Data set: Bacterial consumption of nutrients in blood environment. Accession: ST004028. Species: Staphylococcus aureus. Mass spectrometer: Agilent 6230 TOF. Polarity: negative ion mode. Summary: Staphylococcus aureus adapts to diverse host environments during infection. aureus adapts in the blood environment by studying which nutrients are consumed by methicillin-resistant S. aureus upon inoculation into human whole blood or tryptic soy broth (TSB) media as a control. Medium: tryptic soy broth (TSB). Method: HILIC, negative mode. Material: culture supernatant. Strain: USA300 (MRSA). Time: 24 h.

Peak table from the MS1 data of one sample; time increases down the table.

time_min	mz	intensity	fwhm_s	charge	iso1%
14.74	160.911	2.3e4	12	-	-
14.76	298.909	6.3e3	79	-	-
14.76	192.940	5.7e3	51	-	-
14.81	135.970	2.9e4	138	-	-
14.81	292.939	5.3e3	88	-	-
14.83	364.906	5.2e3	16	-	-
14.84	1021.645	8.5e3	9	-	-
14.88	414.974	5.5e3	24	-	-
14.89	237.978	6.4e3	11	-	-
14.89	154.971	5.3e3	29	-	-
14.91	236.965	7.2e3	10	-	-
14.94	90.149	1.0e4	8	-	-
14.94	168.948	5.4e3	11	-	-
14.96	296.907	1.2e4	55	-	-
14.96	236.962	7.1e3	11	-	-
14.98	164.938	9.8e3	4	-	-
14.99	357.022	5.2e3	28	-	-
15.01	1021.667	8.3e3	12	-	-
15.03	137.007	6.4e3	216	-	-
15.04	237.980	6.1e3	7	-	-
15.06	237.975	6.4e3	14	-	-
15.14	90.150	1.1e4	7	-	-
15.16	286.861	5.3e3	11	-	-
15.19	1037.995	6.8e3	28	-	-
15.21	332.923	5.6e3	47	-	-
15.23	201.801	5.2e3	142	-	-
15.26	174.828	2.4e4	116	-	-
15.26	237.979	8.7e3	12	-	-
15.26	168.949	5.2e3	24	-	-
15.28	239.827	1.4e4	140	-	-
15.34	1021.652	8.3e3	20	-	-
15.34	357.919	5.2e3	93	-	-
15.36	168.835	4.1e4	115	-	-
15.36	90.149	1.1e4	7	-	-
15.39	296.906	1.2e4	32	-	-
15.39	213.879	9.0e3	122	-	-
15.39	269.130	5.7e3	73	-	-
15.41	158.845	3.4e4	139	-	-
15.41	175.980	2.1e4	125	-	-
15.41	161.842	1.5e4	139	-	-
